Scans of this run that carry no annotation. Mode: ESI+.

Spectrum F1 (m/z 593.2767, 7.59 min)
(109.1002, 4); (119.0900, 5); (143.0663, 4); (193.0916, 4); (203.0900, 4); (210.1392, 4); (231.0645, 4); (311.2423, 4); (347.1884, 5); (460.2397, 4); (506.2335, 4); (533.2485, 23); (534.2655, 7); (593.2745, 100)

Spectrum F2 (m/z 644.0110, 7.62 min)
(121.0154, 14); (137.0111, 12); (153.0083, 24); (155.0195, 19); (171.0154, 100); (172.0157, 32); (173.0099, 10); (187.1485, 8); (377.2381, 7); (391.3042, 51); (392.3097, 25); (404.2010, 10); (408.3124, 11); (644.0118, 11)

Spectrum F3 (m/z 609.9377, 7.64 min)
(115.0699, 22); (130.0949, 27); (135.1024, 21); (165.1270, 28); (175.1321, 100); (186.1193, 24); (211.0942, 23); (266.1014, 23); (487.3135, 23); (488.3324, 21); (493.3153, 22); (497.3706, 21); (549.2432, 23); (564.1622, 22)

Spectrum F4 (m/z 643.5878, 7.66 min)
(137.0117, 17); (153.0060, 17); (155.0206, 28); (156.0186, 11); (171.0110, 100); (172.0145, 11); (190.0343, 8); (373.3036, 8); (391.3022, 32); (392.3084, 15); (393.3019, 11); (394.3275, 9); (527.2618, 8); (643.5873, 26)

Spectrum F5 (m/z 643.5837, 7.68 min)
(137.0109, 19); (139.0227, 7); (153.0036, 10); (155.0192, 28); (157.0055, 10); (171.0135, 100); (172.0136, 7); (174.9980, 6); (391.3127, 32); (392.3099, 23); (407.2919, 11); (409.3033, 6); (641.4998, 6); (643.5862, 16)

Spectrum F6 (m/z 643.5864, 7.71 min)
(111.0497, 10); (121.0131, 8); (137.0079, 12); (153.0031, 25); (155.0207, 27); (171.0125, 100); (173.0106, 15); (189.0238, 8); (234.1530, 8); (391.3074, 29); (392.3135, 9); (393.3000, 9); (407.2916, 8); (643.5821, 12)

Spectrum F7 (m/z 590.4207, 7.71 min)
(119.0923, 10); (131.0976, 8); (140.0665, 8); (315.2912, 10); (317.2469, 13); (318.2720, 8); (331.2097, 24); (331.3036, 16); (473.3615, 8); (551.5290, 11); (569.5308, 100); (570.5366, 100); (571.5291, 26); (572.5366, 9)

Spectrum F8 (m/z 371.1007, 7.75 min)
(149.0438, 11); (168.0532, 8); (225.0399, 10); (266.9995, 33); (268.9820, 33); (269.9781, 9); (281.0505, 12); (285.0114, 100); (286.0142, 15); (287.0082, 12); (299.0598, 25); (300.0612, 16); (303.0229, 29); (355.0892, 12)

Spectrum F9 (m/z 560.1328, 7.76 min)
(223.0637, 19); (224.0623, 19); (225.0596, 17); (227.0388, 14); (228.0412, 12); (268.9932, 13); (286.0055, 13); (288.0146, 11); (300.0584, 20); (301.0608, 29); (302.0544, 25); (357.0674, 18); (358.0652, 20); (560.1269, 100)

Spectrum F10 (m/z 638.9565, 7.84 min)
(99.0800, 36); (117.0769, 25); (152.0902, 30); (169.0788, 30); (175.1300, 100); (186.1269, 30); (207.0846, 28); (233.1754, 56); (310.2287, 30); (313.1867, 62); (389.2524, 27); (430.2891, 26); (545.4589, 29); (622.3887, 26)

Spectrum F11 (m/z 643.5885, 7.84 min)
(137.0063, 14); (153.0049, 16); (155.0190, 30); (171.0141, 100); (172.0120, 7); (173.0117, 12); (183.1079, 7); (391.3054, 34); (392.3100, 12); (407.2949, 6); (641.4387, 44); (641.8232, 7); (641.9329, 46); (643.5933, 16)

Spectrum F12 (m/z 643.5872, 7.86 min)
(121.0126, 10); (137.0097, 27); (153.0035, 24); (155.0177, 35); (156.0176, 7); (171.0138, 100); (172.0147, 9); (173.0173, 12); (391.3056, 61); (392.3111, 15); (393.3004, 7); (641.4313, 39); (641.9355, 30); (643.5858, 32)

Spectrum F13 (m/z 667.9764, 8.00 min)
(117.0919, 6); (622.0298, 100); (623.0295, 15)

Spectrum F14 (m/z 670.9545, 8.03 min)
(117.0931, 20); (186.1233, 10); (205.1565, 9); (225.1642, 13); (261.2183, 13); (297.2914, 9); (389.2552, 9); (447.3058, 13); (573.4877, 21); (575.4969, 16); (622.0255, 86); (623.0338, 80); (624.0319, 18); (670.9590, 100)

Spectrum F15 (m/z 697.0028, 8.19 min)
(115.0780, 28); (117.0922, 83); (159.1111, 29); (175.1327, 100); (215.1459, 35); (221.1165, 28); (233.1738, 98); (291.2136, 68); (331.2198, 48); (407.3033, 43); (574.5110, 29); (597.4967, 36); (599.5055, 29); (695.4764, 51)

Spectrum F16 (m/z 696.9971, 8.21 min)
(117.0875, 73); (117.1151, 25); (157.1054, 23); (175.1322, 45); (186.1227, 32); (233.1756, 100); (270.7228, 21); (337.2706, 24); (389.2515, 20); (575.5067, 34); (597.4936, 26); (599.5063, 32); (693.4602, 21); (695.4800, 23)

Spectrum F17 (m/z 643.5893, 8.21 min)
(119.0842, 5); (121.0144, 7); (137.0053, 8); (153.0032, 31); (155.0180, 20); (171.0132, 100); (172.0140, 14); (173.0149, 7); (221.0964, 5); (373.2934, 9); (391.3052, 44); (392.3049, 17); (407.2914, 7); (643.5939, 14)

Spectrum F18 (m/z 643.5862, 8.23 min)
(121.0130, 14); (137.0079, 15); (152.9999, 9); (155.0186, 21); (171.0124, 100); (172.0143, 16); (172.9950, 8); (189.0278, 9); (205.1505, 7); (373.3009, 9); (391.3067, 64); (392.3040, 13); (641.4367, 6); (643.5887, 20)

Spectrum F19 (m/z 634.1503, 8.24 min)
(223.0636, 26); (224.0667, 16); (225.0578, 20); (287.0081, 20); (299.0609, 16); (300.0605, 23); (301.0578, 25); (355.0707, 17); (356.0705, 32); (357.0684, 49); (358.0672, 35); (359.0654, 17); (361.0284, 15); (634.1501, 100)

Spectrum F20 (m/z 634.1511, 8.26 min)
(135.1169, 14); (223.0617, 17); (226.0512, 18); (289.0114, 15); (300.0655, 16); (302.0550, 16); (329.2385, 34); (355.0714, 19); (356.0683, 26); (357.0677, 43); (358.0703, 39); (359.0662, 24); (361.0309, 22); (634.1535, 100)

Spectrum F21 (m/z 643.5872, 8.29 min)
(121.0112, 7); (137.0102, 9); (153.0046, 6); (154.0017, 5); (155.0170, 13); (157.0114, 4); (171.0139, 100); (172.0140, 17); (173.0116, 7); (391.3039, 27); (392.3077, 9); (625.5743, 5); (640.9166, 5); (643.5851, 9)

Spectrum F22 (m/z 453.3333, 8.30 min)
(109.0664, 11); (112.0514, 8); (125.0578, 6); (142.0715, 9); (157.1015, 8); (177.1588, 9); (185.1311, 8); (187.0372, 100); (188.0394, 10); (189.1579, 7); (199.1364, 8); (250.0309, 8); (257.1442, 7); (450.3204, 8)

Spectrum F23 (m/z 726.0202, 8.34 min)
(117.0913, 69); (135.1224, 16); (163.1428, 19); (175.1320, 100); (233.1731, 71); (277.1902, 18); (291.2144, 43); (309.2134, 21); (407.2968, 22); (409.3471, 19); (465.3497, 27); (591.4347, 16); (627.4620, 31); (722.5081, 17)

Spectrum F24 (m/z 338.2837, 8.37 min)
(95.0543, 9); (105.0712, 6); (106.0656, 8); (107.9638, 11); (123.0668, 8); (132.0959, 6); (135.0782, 6); (156.8877, 8); (158.0638, 6); (204.0634, 8); (256.2585, 9); (293.2675, 8); (303.3121, 7); (338.2849, 100)

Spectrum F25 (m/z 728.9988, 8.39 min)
(117.0935, 28); (175.1324, 25); (176.1397, 10); (186.1221, 11); (233.1736, 27); (273.1857, 14); (291.2104, 12); (331.2099, 10); (389.2415, 13); (429.2882, 10); (447.2896, 10); (726.5168, 19); (727.4681, 12); (728.9962, 100)

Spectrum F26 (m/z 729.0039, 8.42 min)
(117.0921, 10); (175.1290, 23); (186.1221, 17); (211.1173, 9); (233.1714, 13); (263.7480, 10); (273.1693, 9); (291.2122, 11); (313.1888, 11); (389.2471, 15); (448.1379, 10); (507.2660, 9); (727.4909, 24); (729.0004, 100)

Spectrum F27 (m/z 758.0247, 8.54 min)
(117.0902, 16); (175.1348, 19); (184.0717, 12); (186.1256, 26); (233.1756, 24); (260.2517, 5); (313.1940, 7); (371.2351, 6); (411.3439, 6); (574.5315, 6); (575.5105, 9); (755.0393, 8); (756.4952, 8); (758.0216, 100)

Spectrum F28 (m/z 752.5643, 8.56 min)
(117.0901, 89); (157.1301, 23); (175.1293, 100); (186.1235, 39); (204.1527, 15); (223.0916, 13); (233.1740, 84); (234.1755, 13); (244.1665, 16); (291.2148, 36); (371.2459, 21); (425.3206, 16); (429.2923, 12); (580.5399, 15)

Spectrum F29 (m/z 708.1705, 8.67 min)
(223.0637, 18); (225.0540, 16); (299.0606, 15); (300.0616, 14); (301.0585, 17); (355.0711, 22); (356.0707, 26); (357.0688, 39); (358.0678, 26); (360.0284, 13); (361.0276, 21); (362.0242, 11); (373.1019, 12); (708.1702, 100)

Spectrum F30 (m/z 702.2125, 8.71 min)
(167.0568, 18); (223.0616, 55); (225.0449, 31); (285.0099, 55); (299.0576, 76); (300.0627, 21); (301.0562, 18); (341.0205, 26); (355.0710, 100); (356.0688, 31); (357.0669, 26); (359.0309, 72); (360.0221, 21); (371.1096, 17)

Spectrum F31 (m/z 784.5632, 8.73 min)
(117.0921, 100); (118.0972, 14); (157.1199, 16); (175.1321, 100); (186.1233, 29); (233.1747, 51); (244.1597, 10); (291.2135, 26); (292.2209, 11); (302.2116, 11); (349.2618, 11); (447.2927, 15); (677.4464, 10); (784.5695, 19)

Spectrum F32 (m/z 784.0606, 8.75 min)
(115.0775, 18); (117.0921, 50); (175.1348, 94); (176.1390, 22); (184.0779, 29); (186.1278, 19); (215.1432, 36); (233.1765, 100); (291.2232, 31); (292.2195, 17); (349.2633, 22); (407.3092, 20); (465.3410, 19); (563.3796, 20)

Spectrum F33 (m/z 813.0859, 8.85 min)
(117.0911, 91); (135.1133, 22); (175.1285, 55); (191.1464, 23); (215.1469, 25); (233.1728, 100); (244.1741, 24); (291.2144, 51); (302.2146, 23); (407.2957, 24); (487.3166, 21); (505.3635, 21); (810.6100, 21); (813.0833, 19)

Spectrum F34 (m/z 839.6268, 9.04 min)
(115.0744, 10); (117.0907, 73); (175.1329, 100); (186.1227, 10); (215.1451, 12); (231.1582, 10); (233.1763, 46); (291.2181, 35); (371.2372, 9); (407.3045, 13); (545.3707, 9); (600.4499, 10); (603.3913, 8); (839.6242, 11)

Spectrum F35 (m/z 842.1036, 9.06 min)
(117.0921, 94); (157.1247, 18); (175.1325, 100); (186.1204, 26); (215.1450, 23); (233.1753, 86); (273.1868, 14); (291.2183, 42); (349.2574, 14); (781.1863, 46); (782.1898, 56); (783.1798, 45); (784.1973, 17); (842.1079, 14)

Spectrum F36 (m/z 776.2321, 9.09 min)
(167.0549, 12); (223.0643, 39); (225.0422, 19); (281.0504, 15); (285.0100, 33); (299.0626, 59); (300.0602, 16); (341.0160, 13); (355.0695, 100); (356.0718, 31); (357.0703, 19); (359.0273, 47); (371.1003, 24); (429.0884, 20)

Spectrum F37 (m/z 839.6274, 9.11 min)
(115.0773, 24); (117.0927, 100); (118.0924, 18); (175.1318, 78); (186.1235, 39); (215.1446, 32); (233.1750, 64); (291.2180, 53); (349.2609, 14); (389.2455, 14); (407.3012, 17); (415.0373, 15); (429.2798, 22); (505.3343, 14)

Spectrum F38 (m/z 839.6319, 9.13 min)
(99.0783, 17); (115.0739, 25); (117.0925, 44); (118.0983, 15); (157.1205, 19); (175.1323, 100); (176.1379, 23); (186.1298, 38); (233.1735, 99); (291.2169, 66); (349.2563, 22); (407.2953, 38); (429.2797, 15); (837.6097, 17)

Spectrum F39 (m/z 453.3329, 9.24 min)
(187.0366, 100); (188.0427, 11); (205.0454, 11); (453.3313, 8)

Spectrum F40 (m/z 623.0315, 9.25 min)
(282.2780, 7); (289.9401, 6); (331.9549, 14); (351.9646, 6); (393.9707, 16); (413.9762, 11); (415.9771, 15); (455.9884, 17); (475.9955, 15); (477.9857, 36); (540.0077, 92); (541.0019, 6); (558.0167, 20); (623.0319, 100)

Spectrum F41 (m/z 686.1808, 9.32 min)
(223.0637, 90); (224.0661, 15); (225.0444, 44); (281.0523, 18); (285.0118, 20); (286.0129, 14); (299.0609, 100); (300.0627, 22); (301.0621, 13); (355.0699, 81); (356.0700, 31); (359.0298, 16); (429.0832, 16); (573.4847, 21)

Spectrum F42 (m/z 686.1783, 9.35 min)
(119.0803, 21); (223.0638, 59); (281.0496, 25); (286.0108, 16); (299.0644, 61); (303.0163, 16); (355.0689, 100); (356.0728, 31); (357.0700, 26); (359.0244, 16); (371.1082, 22); (429.0876, 36); (431.0835, 17); (573.4832, 20)

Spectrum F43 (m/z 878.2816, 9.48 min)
(167.0538, 17); (223.0634, 40); (299.0636, 19); (300.0583, 20); (355.0681, 100); (356.0698, 21); (359.0391, 23); (371.1088, 40); (429.0837, 26); (433.0739, 21); (445.1175, 22); (468.1022, 31); (541.1180, 43); (542.1187, 36)

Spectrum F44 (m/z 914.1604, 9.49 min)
(175.1179, 10); (186.1247, 10); (193.0837, 11); (233.1718, 17); (299.0643, 15); (355.0692, 11); (371.0947, 11); (554.0092, 21); (855.2018, 81); (856.2071, 100); (857.2076, 66); (858.2110, 34); (859.2032, 14); (911.6046, 9)

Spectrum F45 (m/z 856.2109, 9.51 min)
(223.0620, 43); (224.0611, 26); (285.0074, 25); (299.0622, 31); (300.0614, 27); (301.0653, 39); (355.0681, 95); (356.0738, 70); (357.0649, 91); (359.0314, 29); (360.0269, 22); (361.0229, 48); (371.0975, 27); (856.2062, 100)

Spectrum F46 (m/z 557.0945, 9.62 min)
(103.0373, 4); (109.0971, 5); (128.0720, 4); (199.0223, 3); (215.1606, 3); (217.1018, 3); (225.0573, 3); (300.0594, 4); (304.0211, 3); (323.1157, 3); (359.0293, 3); (365.1061, 7); (372.0920, 3); (557.0946, 100)

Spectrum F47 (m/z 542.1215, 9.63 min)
(167.0538, 17); (168.0565, 13); (169.0509, 13); (282.0527, 10); (283.0489, 11); (284.0482, 11); (299.0596, 24); (300.0623, 31); (301.0588, 59); (302.0599, 49); (303.0615, 18); (347.9733, 11); (418.0366, 12); (542.1222, 100)

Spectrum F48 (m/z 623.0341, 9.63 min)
(282.2789, 10); (329.9656, 12); (331.9524, 19); (351.9613, 13); (393.9716, 27); (413.9792, 10); (415.9710, 24); (455.9869, 17); (475.9904, 17); (477.9916, 38); (540.0079, 83); (541.0004, 10); (558.0161, 25); (623.0295, 100)

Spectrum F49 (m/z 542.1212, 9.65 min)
(149.0430, 31); (150.0453, 17); (167.0562, 49); (168.0559, 20); (169.0555, 31); (284.0469, 16); (299.0592, 29); (300.0635, 38); (301.0602, 61); (302.0610, 43); (345.9969, 19); (346.9799, 20); (417.0400, 23); (542.1202, 100)

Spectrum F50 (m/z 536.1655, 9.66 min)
(149.0433, 9); (167.0557, 34); (168.0585, 8); (223.0633, 12); (225.0422, 7); (281.0514, 21); (282.0534, 7); (299.0615, 100); (300.0615, 18); (301.0594, 12); (326.9635, 7); (344.9780, 15); (359.0325, 8); (415.0357, 8)

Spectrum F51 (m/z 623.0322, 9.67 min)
(290.9295, 8); (291.9397, 10); (331.9544, 8); (353.9552, 9); (393.9715, 27); (413.9783, 14); (415.9698, 15); (455.9866, 21); (475.9868, 11); (477.9891, 54); (540.0054, 98); (541.0053, 11); (558.0217, 27); (623.0311, 100)

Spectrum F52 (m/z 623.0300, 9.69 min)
(331.9536, 14); (333.9494, 9); (353.9558, 13); (391.9825, 7); (393.9724, 19); (395.9692, 13); (413.9838, 15); (415.9763, 19); (455.9811, 13); (475.9944, 22); (477.9880, 25); (540.0060, 80); (558.0191, 24); (623.0314, 100)

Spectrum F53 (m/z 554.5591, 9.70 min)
(225.2346, 7); (226.2177, 11); (243.2420, 14); (253.2627, 15); (254.2468, 55); (255.2500, 18); (271.2765, 10); (281.2950, 16); (282.2795, 100); (283.2817, 14); (299.2998, 12); (310.3134, 19); (311.3104, 8); (509.5005, 7)

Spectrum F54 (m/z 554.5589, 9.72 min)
(107.0764, 10); (191.1728, 9); (223.0597, 16); (226.2160, 25); (253.2588, 11); (254.2504, 100); (271.2808, 10); (282.2766, 65); (283.2770, 14); (309.3337, 11); (310.3070, 22); (327.3365, 12); (509.5070, 18); (539.3356, 9)

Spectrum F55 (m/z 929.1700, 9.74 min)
(117.0906, 100); (157.1239, 25); (159.1397, 20); (175.1320, 70); (186.1205, 56); (200.1266, 15); (203.1367, 18); (215.1514, 19); (233.1740, 64); (291.2169, 37); (349.2632, 25); (389.2554, 16); (407.3004, 22); (929.1778, 34)

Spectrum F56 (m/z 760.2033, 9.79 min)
(223.0641, 62); (224.0631, 19); (225.0442, 27); (281.0507, 16); (285.0115, 20); (299.0631, 67); (300.0659, 20); (355.0710, 100); (356.0707, 37); (357.0658, 20); (359.0288, 17); (371.0956, 26); (372.1003, 24); (429.0867, 19)

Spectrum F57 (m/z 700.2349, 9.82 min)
(223.0613, 61); (225.0416, 23); (267.0008, 22); (285.0086, 46); (299.0652, 96); (300.0600, 22); (341.0127, 20); (355.0690, 100); (356.0744, 40); (357.0676, 32); (359.0269, 61); (371.0989, 21); (373.0864, 23); (429.0956, 21)

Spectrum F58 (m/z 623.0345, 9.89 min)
(268.9858, 10); (292.9241, 12); (331.9507, 20); (333.9533, 11); (393.9660, 27); (413.9713, 11); (415.9731, 15); (455.9859, 22); (475.9974, 13); (477.9881, 26); (540.0074, 100); (541.0040, 11); (558.0134, 30); (623.0339, 92)

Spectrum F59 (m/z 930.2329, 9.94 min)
(223.0640, 31); (299.0628, 46); (301.0614, 25); (355.0696, 100); (356.0706, 74); (357.0685, 89); (359.0291, 42); (360.0297, 28); (361.0263, 32); (371.1001, 38); (372.1031, 31); (373.0963, 43); (431.0869, 35); (930.2261, 74)

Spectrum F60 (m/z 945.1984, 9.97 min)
(147.1241, 4); (273.2405, 4); (299.1419, 4); (349.2340, 4); (465.1477, 5); (488.8307, 4); (501.3606, 4); (568.2449, 4); (636.4829, 5); (664.2513, 4); (753.3729, 5); (851.5406, 4); (872.4594, 4); (945.1999, 100)

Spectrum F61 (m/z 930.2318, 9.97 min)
(223.0640, 24); (285.0073, 37); (299.0617, 59); (301.0571, 24); (355.0710, 100); (356.0718, 69); (357.0688, 86); (358.0681, 41); (359.0298, 61); (360.0287, 27); (361.0273, 42); (372.1061, 32); (431.0858, 42); (930.2216, 75)

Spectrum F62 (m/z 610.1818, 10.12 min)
(149.0473, 10); (167.0546, 17); (239.0943, 63); (240.0962, 16); (281.0540, 21); (285.0121, 39); (299.0609, 59); (300.0661, 11); (355.0711, 100); (356.0716, 34); (357.0692, 17); (400.9873, 15); (415.0382, 11); (418.9958, 17)

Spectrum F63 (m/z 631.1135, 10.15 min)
(147.1193, 7); (203.0470, 6); (223.0635, 9); (268.0064, 9); (322.9425, 7); (351.1112, 7); (355.0626, 10); (357.0705, 7); (365.9159, 7); (373.0920, 9); (478.9240, 7); (610.4924, 8); (629.5518, 8); (631.1169, 100)

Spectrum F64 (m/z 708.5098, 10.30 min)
(439.2052, 17); (440.2018, 7); (495.2637, 85); (496.2657, 27); (497.2753, 6); (551.3289, 100); (552.3318, 46); (553.3339, 6); (607.3891, 93); (608.3923, 39); (609.3954, 11); (663.4548, 64); (664.4615, 23)

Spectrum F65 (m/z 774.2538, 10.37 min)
(223.0633, 20); (281.0530, 22); (285.0089, 17); (299.0602, 57); (300.0630, 26); (355.0696, 100); (356.0721, 32); (357.0673, 16); (359.0253, 50); (360.0278, 26); (361.0280, 11); (371.0989, 29); (373.0726, 11); (429.0840, 17)

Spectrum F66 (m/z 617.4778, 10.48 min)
(166.9207, 5); (332.0057, 4); (337.1866, 5); (357.0631, 7); (476.9951, 4); (480.4666, 5); (559.1270, 4); (559.5195, 100); (560.5280, 28); (561.5262, 8); (615.5748, 5)

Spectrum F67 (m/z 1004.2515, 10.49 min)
(299.0622, 48); (300.0615, 26); (355.0695, 100); (356.0692, 76); (357.0672, 78); (358.0693, 28); (359.0279, 44); (361.0261, 29); (371.0995, 45); (372.1014, 33); (373.0953, 30); (429.0874, 28); (431.0876, 34); (1004.2413, 33)

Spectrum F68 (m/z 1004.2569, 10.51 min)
(223.0649, 27); (299.0616, 40); (301.0601, 29); (355.0714, 100); (356.0707, 75); (357.0678, 61); (359.0290, 44); (360.0262, 30); (361.0284, 26); (371.1027, 31); (372.1001, 30); (429.0886, 23); (430.0913, 30); (1004.2473, 36)

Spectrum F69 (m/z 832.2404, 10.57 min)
(167.0535, 15); (225.0432, 12); (239.0943, 56); (281.0472, 18); (299.0625, 56); (300.0628, 24); (344.9793, 12); (355.0708, 100); (356.0727, 53); (357.0685, 27); (359.0204, 22); (373.0808, 21); (415.0356, 17); (489.0634, 10)

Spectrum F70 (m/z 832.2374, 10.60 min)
(167.0566, 18); (221.0822, 17); (225.0406, 18); (239.0934, 42); (281.0482, 14); (285.0077, 13); (299.0616, 63); (300.0592, 11); (355.0695, 100); (356.0697, 46); (357.0680, 15); (359.0247, 30); (415.0367, 18); (429.0894, 19)

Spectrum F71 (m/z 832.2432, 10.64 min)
(167.0563, 23); (221.0842, 14); (225.0428, 23); (239.0956, 56); (281.0534, 14); (285.0118, 13); (299.0620, 53); (300.0634, 19); (355.0700, 100); (356.0711, 26); (357.0672, 15); (359.0289, 24); (415.0395, 14); (429.0895, 14)

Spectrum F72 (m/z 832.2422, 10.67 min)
(167.0545, 22); (221.0844, 16); (239.0968, 51); (281.0540, 13); (285.0073, 11); (299.0624, 69); (300.0620, 16); (355.0707, 100); (356.0705, 29); (357.0695, 19); (359.0287, 31); (415.0364, 22); (429.0875, 12); (503.1065, 10)

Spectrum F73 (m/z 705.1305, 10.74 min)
(175.1371, 4); (233.1743, 4); (301.0605, 2); (355.0673, 4); (356.0752, 3); (359.0234, 3); (366.1027, 2); (430.2757, 2); (487.2706, 3); (538.4412, 2); (552.3542, 3); (607.3826, 4); (663.4735, 3); (705.1307, 100)

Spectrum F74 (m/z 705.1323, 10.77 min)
(117.0893, 24); (156.9228, 11); (167.0519, 16); (175.1275, 16); (224.0665, 11); (233.1745, 10); (255.1604, 10); (397.3087, 9); (447.2802, 9); (448.3014, 9); (551.3382, 10); (607.3948, 15); (612.4111, 9); (705.1310, 100)

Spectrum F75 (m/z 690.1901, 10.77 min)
(167.0553, 57); (225.0417, 47); (227.0398, 32); (239.0950, 52); (241.0913, 44); (356.0691, 33); (357.0645, 59); (358.0704, 40); (359.0301, 52); (360.0294, 46); (361.0257, 100); (362.0273, 55); (431.0838, 49); (432.0818, 53)

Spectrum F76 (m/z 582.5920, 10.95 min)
(107.9694, 8); (168.8339, 9); (175.1043, 7); (251.0046, 8); (281.2966, 21); (282.2824, 100); (283.0891, 8); (283.2789, 20); (299.3058, 43); (300.3043, 25); (310.3206, 9); (464.2603, 7); (538.5313, 9); (538.7722, 7)

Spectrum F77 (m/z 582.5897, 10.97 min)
(281.2906, 14); (282.2772, 100); (283.2895, 15); (299.3068, 23); (300.3074, 5); (301.3096, 6); (537.5365, 14)

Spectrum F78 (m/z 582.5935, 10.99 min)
(123.0823, 6); (145.0982, 7); (171.0262, 6); (176.0769, 7); (281.2912, 20); (282.2817, 100); (283.2849, 22); (297.1281, 6); (299.3035, 36); (300.3065, 16); (383.1871, 6); (537.5485, 16); (559.3483, 6); (580.5028, 9)

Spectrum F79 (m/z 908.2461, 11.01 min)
(223.0645, 27); (225.0374, 13); (285.0121, 29); (286.9994, 13); (299.0613, 38); (300.0645, 12); (355.0692, 100); (356.0729, 14); (357.0780, 17); (359.0278, 43); (371.1030, 44); (372.1033, 23); (429.0923, 41); (430.0905, 13)

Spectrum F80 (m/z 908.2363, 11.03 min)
(223.0643, 31); (281.0512, 13); (285.0088, 19); (299.0602, 32); (300.0614, 13); (355.0691, 100); (356.0678, 35); (357.0690, 15); (359.0289, 35); (371.1055, 32); (372.0988, 12); (429.0860, 25); (430.0865, 13); (445.1224, 11)

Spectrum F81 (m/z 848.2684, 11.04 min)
(167.0576, 9); (223.0630, 22); (225.0427, 15); (281.0510, 11); (299.0608, 23); (355.0688, 100); (356.0702, 24); (359.0271, 36); (360.0247, 20); (371.1016, 37); (372.1095, 15); (373.0779, 13); (429.0877, 27); (445.1231, 11)

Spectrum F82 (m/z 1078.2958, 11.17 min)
(299.0616, 36); (300.0626, 25); (355.0698, 100); (356.0702, 64); (357.0688, 67); (359.0283, 32); (361.0263, 22); (371.1023, 49); (372.1030, 37); (373.0980, 38); (429.0881, 30); (430.0884, 36); (431.0855, 36); (447.1173, 20)

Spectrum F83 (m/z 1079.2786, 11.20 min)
(299.0589, 34); (355.0716, 100); (356.0706, 63); (357.0695, 71); (358.0665, 52); (359.0266, 49); (361.0273, 29); (371.1020, 45); (372.1026, 33); (373.0956, 50); (374.0945, 27); (430.0877, 34); (431.0903, 32); (1077.2538, 25)

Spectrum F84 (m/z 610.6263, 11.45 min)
(239.0950, 6); (281.2933, 20); (282.2800, 100); (283.2855, 30); (285.0092, 7); (299.3039, 33); (300.3183, 7); (309.3245, 23); (310.3114, 99); (311.3156, 22); (327.3389, 39); (355.0739, 7); (565.5672, 29); (566.5647, 10)

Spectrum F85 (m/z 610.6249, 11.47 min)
(239.0970, 5); (281.2949, 18); (282.2797, 100); (283.2868, 20); (299.3076, 37); (300.3078, 12); (309.3256, 20); (310.3107, 83); (311.3175, 13); (327.3359, 31); (328.3432, 10); (355.0717, 4); (565.5659, 21); (566.5643, 12)

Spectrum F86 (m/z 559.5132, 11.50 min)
(101.0708, 9); (167.0974, 8); (193.0705, 8); (205.1174, 11); (209.0564, 6); (256.2758, 7); (301.0670, 7); (313.3146, 7); (329.9463, 5); (423.1214, 9); (515.3179, 7); (555.4283, 6); (559.5153, 100)

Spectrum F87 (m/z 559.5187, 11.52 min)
(167.0499, 5); (221.0771, 7); (223.0681, 9); (286.0115, 7); (288.0480, 9); (374.3643, 6); (408.8577, 6); (432.2662, 8); (473.2905, 8); (487.3433, 8); (524.9714, 6); (557.2994, 6); (557.4074, 7); (559.5150, 100)

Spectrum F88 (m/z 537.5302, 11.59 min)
(115.0779, 8); (165.0304, 6); (174.0508, 6); (212.0002, 8); (249.1532, 8); (249.7854, 6); (281.2948, 6); (282.2767, 100); (283.2853, 20); (294.1687, 8); (299.3011, 19); (300.3333, 6); (311.2930, 6); (393.1356, 5)

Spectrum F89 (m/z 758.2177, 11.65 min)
(167.0563, 32); (225.0460, 21); (239.0937, 31); (281.0510, 26); (299.0620, 100); (300.0616, 26); (341.0201, 22); (355.0660, 50); (359.0272, 57); (415.0387, 31); (416.0318, 14); (429.0880, 18); (430.0868, 26); (503.1107, 16)

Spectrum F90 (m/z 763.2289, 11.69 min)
(149.0465, 35); (167.0551, 56); (239.0948, 57); (299.0617, 100); (300.0615, 54); (301.0597, 48); (355.0693, 25); (356.0704, 28); (359.0286, 51); (360.0268, 31); (361.0258, 36); (415.0357, 27); (417.0345, 29); (505.1062, 25)

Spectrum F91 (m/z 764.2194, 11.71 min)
(167.0558, 53); (225.0405, 30); (239.0943, 42); (241.0970, 31); (299.0630, 100); (300.0608, 88); (301.0577, 89); (302.0597, 32); (357.0682, 38); (359.0293, 42); (360.0270, 49); (361.0237, 55); (417.0339, 45); (431.0846, 30)

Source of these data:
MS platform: maXis
Method: maXis Q-TOF, C18, positive ESI
Run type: blank
Data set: 3DAtta texana fungus garden
Keywords: Atta texana, Fungus-growing Atta texana
MassIVE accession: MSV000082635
